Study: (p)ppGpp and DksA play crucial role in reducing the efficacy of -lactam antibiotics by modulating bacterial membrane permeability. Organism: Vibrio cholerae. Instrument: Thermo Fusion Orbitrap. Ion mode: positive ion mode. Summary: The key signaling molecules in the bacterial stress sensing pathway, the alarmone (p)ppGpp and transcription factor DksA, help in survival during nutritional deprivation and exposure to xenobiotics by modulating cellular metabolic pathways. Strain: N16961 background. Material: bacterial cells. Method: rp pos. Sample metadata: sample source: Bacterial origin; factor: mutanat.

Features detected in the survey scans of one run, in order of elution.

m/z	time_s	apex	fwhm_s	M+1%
153.055	167	4.2e3	69	-
130.131	167	4.1e3	11	-
90.948	169	9.7e3	128	-
184.969	169	8.2e3	55	-
183.101	169	8.1e3	18	-
213.149	169	5.3e3	90	-
100.039	169	4.3e3	81	-
142.167	169	4.0e3	9	-
176.038	171	1.2e4	14	-
323.064	171	6.4e3	11	-
172.141	171	5.7e3	11	-
362.139	171	3.9e3	57	-
242.220	171	3.4e3	35	-
431.086	171	3.4e3	32	-
651.106	173	1.8e4	23	-
299.100	173	1.0e4	11	-
239.149	173	5.2e3	67	-
121.017	173	3.9e3	21	-
107.951	173	3.6e3	43	-
203.059	173	3.4e3	11	-
436.126	174	8.5e3	11	-
615.166	174	6.9e3	19	-
107.001	174	5.9e3	53	-
166.986	174	5.3e3	129	-
159.065	174	5.2e3	55	-
147.014	174	4.6e3	41	-
197.117	174	4.0e3	34	-
139.039	174	3.1e3	20	-
141.055	174	2.8e3	11	-
331.284	176	9.1e3	172	-
374.103	176	8.0e3	25	-
702.048	176	6.9e3	21	-
223.160	176	5.6e3	76	-
165.164	176	5.6e3	181	-
205.122	176	4.4e3	62	-
206.198	176	3.1e3	9	-
281.074	178	3.4e4	14	15
157.047	178	1.0e4	11	-
333.539	178	4.4e3	21	-
143.082	178	4.1e3	14	-
689.061	178	3.8e3	14	-
140.032	178	3.3e3	14	-
115.087	178	3.1e3	16	-
166.072	180	9.4e3	7	-
241.118	180	5.3e3	16	-
672.179	180	4.2e3	21	-
173.080	180	3.8e3	18	-
97.101	182	1.8e4	209	-
336.593	182	6.8e3	27	-
252.189	182	4.0e3	16	-
201.112	182	3.9e3	39	-
251.237	182	3.9e3	14	-
148.060	182	3.4e3	27	-
291.119	183	2.4e4	11	-
637.117	183	1.5e4	21	-
695.072	183	3.4e3	12	-
374.098	185	3.1e4	216	-
270.058	185	2.8e4	11	-
319.062	185	1.2e4	21	-
679.105	185	7.1e3	23	-
241.205	185	4.5e3	35	-
105.935	185	4.3e3	16	-
142.131	185	4.0e3	25	-
657.124	187	1.8e4	23	-
326.057	187	1.5e4	23	-
711.127	187	1.2e4	21	-
161.117	187	5.0e3	41	-
632.133	187	4.9e3	16	-
256.160	187	3.9e3	12	-
145.086	187	2.6e3	9	-
667.079	189	1.1e4	21	-
156.146	189	6.9e3	433	-
673.089	189	6.4e3	20	-
442.301	189	4.6e3	14	-
243.196	189	4.0e3	23	-
128.107	189	3.9e3	28	-
130.965	190	1.9e4	16	-
299.258	190	1.3e4	253	-
183.101	190	8.5e3	23	-
149.133	190	7.7e3	262	-
115.038	190	5.7e3	19	-
159.065	190	4.6e3	37	-
143.997	190	3.8e3	74	-
171.138	192	2.9e4	154	-
220.064	192	2.3e4	11	-
135.081	192	2.1e4	221	-
179.106	192	5.9e3	34	-
237.184	192	5.3e3	11	-
313.214	192	4.8e3	37	-
286.282	192	3.2e3	12	-
141.091	194	1.0e4	18	-
394.347	194	5.5e3	58	-
141.066	194	4.3e3	28	-
159.113	194	3.8e3	32	-
130.131	194	3.0e3	18	-
429.089	196	2.0e4	316	-
217.107	196	6.5e3	14	-
201.185	196	4.4e3	66	-
266.978	196	4.1e3	12	-
348.071	196	3.7e3	25	-
